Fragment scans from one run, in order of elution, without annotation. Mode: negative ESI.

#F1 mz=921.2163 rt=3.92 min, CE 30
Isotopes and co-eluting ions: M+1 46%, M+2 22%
strong (>30%): 405.0868

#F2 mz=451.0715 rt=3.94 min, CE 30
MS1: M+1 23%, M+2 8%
strong (>30%): 451.0715 326.0743 309.0771 338.0831 341.1021

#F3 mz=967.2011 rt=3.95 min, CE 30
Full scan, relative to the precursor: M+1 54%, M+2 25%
strong (>30%): 451.0712

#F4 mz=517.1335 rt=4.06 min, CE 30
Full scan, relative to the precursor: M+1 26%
strong (>30%): 161.0241
medium (5-30%): 179.0348 473.1449 191.0561 133.0292 135.0442 192.0590 173.0458 180.0379

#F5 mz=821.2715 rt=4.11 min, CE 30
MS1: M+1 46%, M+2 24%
strong (>30%): 289.1118
medium (5-30%): 289.0738

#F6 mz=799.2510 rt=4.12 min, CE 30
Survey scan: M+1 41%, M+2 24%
strong (>30%): 267.0908
weak (<5%): 289.1132

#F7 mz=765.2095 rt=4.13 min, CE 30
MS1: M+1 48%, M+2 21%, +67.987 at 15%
strong (>30%): 267.0935
medium (5-30%): 765.2092 523.2177 289.1122

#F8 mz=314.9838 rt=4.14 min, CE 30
strong (>30%): 165.0193 121.0302
medium (5-30%): 149.9951 243.0278 300.0291 244.0378

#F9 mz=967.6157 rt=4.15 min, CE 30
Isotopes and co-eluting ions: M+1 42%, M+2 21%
strong (>30%): 289.1119

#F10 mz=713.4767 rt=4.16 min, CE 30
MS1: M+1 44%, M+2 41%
strong (>30%): 713.4757
medium (5-30%): 677.4973
weak (<5%): 289.1125 422.7893

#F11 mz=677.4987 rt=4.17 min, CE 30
strong (>30%): 677.4988
medium (5-30%): 515.1232 353.0898 451.3318
weak (<5%): 173.0454

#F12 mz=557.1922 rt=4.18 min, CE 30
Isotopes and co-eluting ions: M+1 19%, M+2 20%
strong (>30%): 557.1917
weak (<5%): 173.0453 315.0511 210.9922

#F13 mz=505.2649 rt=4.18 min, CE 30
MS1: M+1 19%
strong (>30%): 395.0125

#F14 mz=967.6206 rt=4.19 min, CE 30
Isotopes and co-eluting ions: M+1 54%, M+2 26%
strong (>30%): 289.1116

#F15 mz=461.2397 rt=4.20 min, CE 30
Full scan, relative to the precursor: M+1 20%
strong (>30%): 395.0054

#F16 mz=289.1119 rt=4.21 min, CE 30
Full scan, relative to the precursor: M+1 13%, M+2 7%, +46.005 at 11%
strong (>30%): 289.1126 187.0755 172.0532 186.0694 187.0398
medium (5-30%): 193.0555

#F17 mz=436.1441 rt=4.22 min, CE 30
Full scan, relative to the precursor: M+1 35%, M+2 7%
strong (>30%): 164.0712

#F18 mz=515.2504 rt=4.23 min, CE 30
strong (>30%): 191.0561 179.0347 173.0448
medium (5-30%): 353.0883 135.0449 161.0245

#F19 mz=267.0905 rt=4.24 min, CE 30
strong (>30%): 187.1325

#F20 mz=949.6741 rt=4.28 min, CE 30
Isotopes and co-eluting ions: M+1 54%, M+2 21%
strong (>30%): 903.6685
medium (5-30%): 949.6748

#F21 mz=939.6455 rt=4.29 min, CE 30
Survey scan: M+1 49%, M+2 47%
strong (>30%): 939.6436
weak (<5%): 939.8672

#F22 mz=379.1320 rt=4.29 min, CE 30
strong (>30%): 284.0330 299.0564 255.0302
medium (5-30%): 227.0351 256.0385 161.9950 228.0424

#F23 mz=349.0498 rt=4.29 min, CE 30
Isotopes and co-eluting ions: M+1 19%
strong (>30%): 234.0226
medium (5-30%): 174.0017 201.9964 262.0568 262.2178 218.0316 247.0318 208.0174

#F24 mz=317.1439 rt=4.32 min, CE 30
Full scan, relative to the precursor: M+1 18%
strong (>30%): 317.1425

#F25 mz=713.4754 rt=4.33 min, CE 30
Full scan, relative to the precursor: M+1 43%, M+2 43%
strong (>30%): 713.4745
weak (<5%): 173.0466 677.4963 677.5095

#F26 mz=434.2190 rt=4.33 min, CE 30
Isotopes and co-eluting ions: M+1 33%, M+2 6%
strong (>30%): 164.0728 206.0820 147.0449
medium (5-30%): 434.2181 225.1479 227.1267 163.9429
weak (<5%): 161.9690

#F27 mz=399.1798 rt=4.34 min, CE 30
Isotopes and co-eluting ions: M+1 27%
strong (>30%): 199.1339

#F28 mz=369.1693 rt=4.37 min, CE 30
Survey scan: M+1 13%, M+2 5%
strong (>30%): 201.1492
medium (5-30%): 155.1433

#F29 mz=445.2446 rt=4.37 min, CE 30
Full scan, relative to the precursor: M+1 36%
strong (>30%): 161.0258

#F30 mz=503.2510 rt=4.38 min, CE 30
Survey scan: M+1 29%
strong (>30%): 173.0433

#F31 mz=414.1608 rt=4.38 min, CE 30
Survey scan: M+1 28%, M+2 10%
strong (>30%): 334.2035 164.0724
medium (5-30%): 147.0446 186.1515 168.1382 103.0591 163.9293

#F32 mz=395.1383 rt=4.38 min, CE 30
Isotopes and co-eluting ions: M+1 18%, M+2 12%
strong (>30%): 395.1398 315.0513 165.0185
medium (5-30%): 300.0299 256.9944 121.0282 241.0014 193.0145

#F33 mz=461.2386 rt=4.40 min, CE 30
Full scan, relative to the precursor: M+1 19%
strong (>30%): 387.0745

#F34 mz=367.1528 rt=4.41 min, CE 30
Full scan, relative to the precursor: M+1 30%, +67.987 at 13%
strong (>30%): 199.1332
medium (5-30%): 297.9950

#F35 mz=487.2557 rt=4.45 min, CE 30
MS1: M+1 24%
strong (>30%): 259.7374

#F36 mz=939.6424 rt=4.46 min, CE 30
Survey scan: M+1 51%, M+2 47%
strong (>30%): 939.6455

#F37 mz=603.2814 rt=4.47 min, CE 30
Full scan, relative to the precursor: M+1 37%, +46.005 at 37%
strong (>30%): 161.0240 603.2843
medium (5-30%): 173.0452

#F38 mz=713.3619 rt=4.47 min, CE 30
strong (>30%): 713.3636
medium (5-30%): 677.4996 549.2968

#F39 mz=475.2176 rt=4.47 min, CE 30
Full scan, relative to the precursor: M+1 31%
strong (>30%): 280.4614

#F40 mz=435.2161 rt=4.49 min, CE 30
strong (>30%): 164.0710

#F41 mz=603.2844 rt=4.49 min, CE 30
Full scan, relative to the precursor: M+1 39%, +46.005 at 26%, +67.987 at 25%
strong (>30%): 603.2814 161.0236
medium (5-30%): 173.0443

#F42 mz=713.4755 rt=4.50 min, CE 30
strong (>30%): 713.4756
medium (5-30%): 549.2950 695.3606 387.2397 567.3053

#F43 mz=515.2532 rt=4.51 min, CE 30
strong (>30%): 191.0559 179.0348
medium (5-30%): 353.0885 173.0457 135.0454 161.0242

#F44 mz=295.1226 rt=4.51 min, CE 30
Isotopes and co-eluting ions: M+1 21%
strong (>30%): 215.1645

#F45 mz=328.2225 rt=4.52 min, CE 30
strong (>30%): 212.1406

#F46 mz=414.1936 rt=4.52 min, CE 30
strong (>30%): 164.0730 147.0458 334.2031
medium (5-30%): 164.0052

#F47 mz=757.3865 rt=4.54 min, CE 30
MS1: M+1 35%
strong (>30%): 757.3848
medium (5-30%): 593.3156 315.1334

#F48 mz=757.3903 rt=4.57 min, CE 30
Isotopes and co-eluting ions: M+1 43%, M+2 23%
strong (>30%): 757.3878
medium (5-30%): 593.3214 739.3843

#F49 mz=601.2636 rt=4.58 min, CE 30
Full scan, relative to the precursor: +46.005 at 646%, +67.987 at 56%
strong (>30%): 601.2667 161.0258

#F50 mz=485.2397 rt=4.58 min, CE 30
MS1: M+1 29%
strong (>30%): 230.2023

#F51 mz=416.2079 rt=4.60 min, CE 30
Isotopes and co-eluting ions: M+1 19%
strong (>30%): 164.0714

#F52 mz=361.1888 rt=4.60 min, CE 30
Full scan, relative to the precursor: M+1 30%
strong (>30%): 263.5133

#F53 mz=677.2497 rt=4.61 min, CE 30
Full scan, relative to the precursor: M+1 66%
strong (>30%): 500.2055 176.0349 353.0876
medium (5-30%): 515.1158

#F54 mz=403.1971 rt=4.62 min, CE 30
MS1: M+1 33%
strong (>30%): 186.2428 283.1326

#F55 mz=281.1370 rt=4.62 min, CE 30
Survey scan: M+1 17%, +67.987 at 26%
strong (>30%): 183.1373 213.1507

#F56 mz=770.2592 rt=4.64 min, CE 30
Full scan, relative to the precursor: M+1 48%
strong (>30%): 770.2610

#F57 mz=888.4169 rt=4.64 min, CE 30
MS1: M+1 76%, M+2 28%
strong (>30%): 888.4196 642.2278
medium (5-30%): 213.1507

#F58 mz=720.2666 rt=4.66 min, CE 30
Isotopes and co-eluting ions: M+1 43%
strong (>30%): 642.2278 720.2708
medium (5-30%): 340.3028

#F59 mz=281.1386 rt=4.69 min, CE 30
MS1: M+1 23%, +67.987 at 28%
strong (>30%): 183.1381 195.1383 213.1496

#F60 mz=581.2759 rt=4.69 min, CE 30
strong (>30%): 581.2828 164.0714
medium (5-30%): 173.4136

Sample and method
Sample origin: Ipomoea batatas
Mass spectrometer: Shimadzu LCMS-9030
Sample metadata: material: leaves; strain: Blesbok; extract: 80% methanol; method: reversed-phase C18, negative mode, Shimadzu LCMS-9030 qTOF; number: 1
Dataset: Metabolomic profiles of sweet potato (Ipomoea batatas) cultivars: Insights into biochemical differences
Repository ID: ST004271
